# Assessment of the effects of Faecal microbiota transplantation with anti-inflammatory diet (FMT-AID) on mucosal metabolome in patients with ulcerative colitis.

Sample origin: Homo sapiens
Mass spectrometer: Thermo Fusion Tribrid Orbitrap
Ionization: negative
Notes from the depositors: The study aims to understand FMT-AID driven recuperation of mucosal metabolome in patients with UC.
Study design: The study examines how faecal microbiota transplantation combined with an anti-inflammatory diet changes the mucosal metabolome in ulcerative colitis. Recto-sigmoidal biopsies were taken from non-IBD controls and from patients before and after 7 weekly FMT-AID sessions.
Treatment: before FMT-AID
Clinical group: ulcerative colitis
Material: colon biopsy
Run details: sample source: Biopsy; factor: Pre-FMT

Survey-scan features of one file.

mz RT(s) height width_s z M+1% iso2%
154.0509 308 1.1e4 471 - - -
375.8781 308 1.0e4 27 - - -
104.0207 308 1.0e4 101 - - -
384.9355 308 9.0e3 21 - - -
299.9193 308 8.6e3 11 - - -
199.0976 308 8.4e3 44 - - -
150.9822 308 7.9e3 7 - - -
277.8770 308 7.2e3 14 - - -
421.8837 308 6.8e3 12 - - -
310.9311 310 6.8e4 36 - - -
332.1252 310 6.3e4 9 - - -
105.0170 310 2.1e4 112 - - -
307.8906 310 1.9e4 36 - - -
251.1038 310 1.8e4 9 - - -
325.8623 310 1.7e4 30 - - -
392.1576 310 1.4e4 11 - - -
272.9674 310 1.3e4 148 - - -
335.1363 310 1.2e4 25 - - -
291.8838 310 1.2e4 149 - - -
328.9039 310 1.0e4 28 - - -
376.0863 310 9.4e3 34 - - -
197.9024 310 9.2e3 119 - - -
71.0136 310 9.0e3 146 - - -
73.0293 310 8.6e3 30 - - -
359.8712 310 8.6e3 18 - - -
341.1832 310 7.8e3 14 - - -
204.9667 310 6.3e3 18 - - -
288.1567 312 1.0e5 14 1 13 -
667.0926 312 3.0e4 130 - - -
273.1095 312 2.9e4 12 - - -
146.9232 312 2.9e4 75 - - -
583.2738 312 2.6e4 11 - - -
189.0768 312 2.6e4 12 - - -
217.0153 312 2.2e4 7 - - -
459.2099 312 2.1e4 7 - - -
407.1938 312 1.9e4 9 - - -
446.9061 312 1.3e4 25 - - -
628.0703 312 1.3e4 84 - - -
485.3095 312 1.2e4 11 - - -
385.8738 312 9.9e3 16 - - -
352.8538 312 9.7e3 121 - - -
369.8611 312 8.3e3 25 - - -
248.0679 312 7.9e3 12 - - -
268.8686 312 7.8e3 9 - - -
176.0386 313 5.7e4 11 - - -
373.1731 313 4.5e4 12 - - -
233.0569 313 3.1e4 39 - - -
140.0352 313 1.5e4 380 - - -
440.8891 313 1.3e4 27 - - -
584.2680 313 1.1e4 7 - - -
199.0070 313 7.6e3 9 - - -
115.0399 315 8.9e4 379 - - -
364.1533 315 5.6e4 7 - - -
482.2163 315 3.0e4 7 - - -
472.1588 315 2.2e4 7 - - -
403.1836 315 1.4e4 12 - - -
275.9188 315 1.3e4 135 - - -
438.0746 315 1.1e4 55 - - -
417.1993 315 1.1e4 11 - - -
324.1931 315 1.0e4 23 - - -
549.0878 315 9.7e3 50 - - -
329.1832 315 7.9e3 12 - - -
202.0333 317 8.0e4 9 - - -
247.0137 317 7.5e4 9 - - -
450.0881 317 4.5e4 11 - - -
316.1516 317 4.0e4 12 - - -
261.9783 317 3.6e4 7 - - -
71.0500 317 3.2e4 7 - - -
199.9783 317 2.9e4 9 - - -
315.0012 317 2.9e4 7 - - -
253.0307 317 2.9e4 7 - - -
175.0143 317 2.2e4 7 - - -
211.0612 317 2.1e4 23 - - -
143.0520 317 1.9e4 7 - - -
353.0881 317 1.8e4 11 - - -
89.0151 317 1.7e4 59 - - -
189.0576 317 1.7e4 9 - - -
360.1414 317 1.6e4 7 - - -
187.0608 317 1.6e4 41 - - -
460.2052 317 1.5e4 9 - - -
588.1102 317 1.4e4 55 - - -
321.0183 317 1.0e4 7 - - -
139.0399 317 9.9e3 55 - - -
395.1566 317 9.1e3 11 - - -
160.0662 317 7.7e3 11 - - -
112.0515 317 7.0e3 28 - - -
221.0932 319 5.6e4 11 - - -
245.1144 319 5.5e4 11 - - -
374.1723 319 1.7e4 12 - - -
458.2259 319 1.7e4 12 - - -
356.1453 319 1.5e4 16 - - -
302.1724 319 1.2e4 11 - - -
328.1515 319 1.2e4 11 - - -
292.1305 319 9.9e3 12 - - -
402.1996 319 7.0e3 12 - - -
144.0665 321 6.0e4 379 - - -
346.1621 321 5.4e4 18 - - -
365.1355 321 3.5e4 9 - - -
220.1204 321 3.5e4 7 - - -
218.9969 321 3.0e4 206 - - -
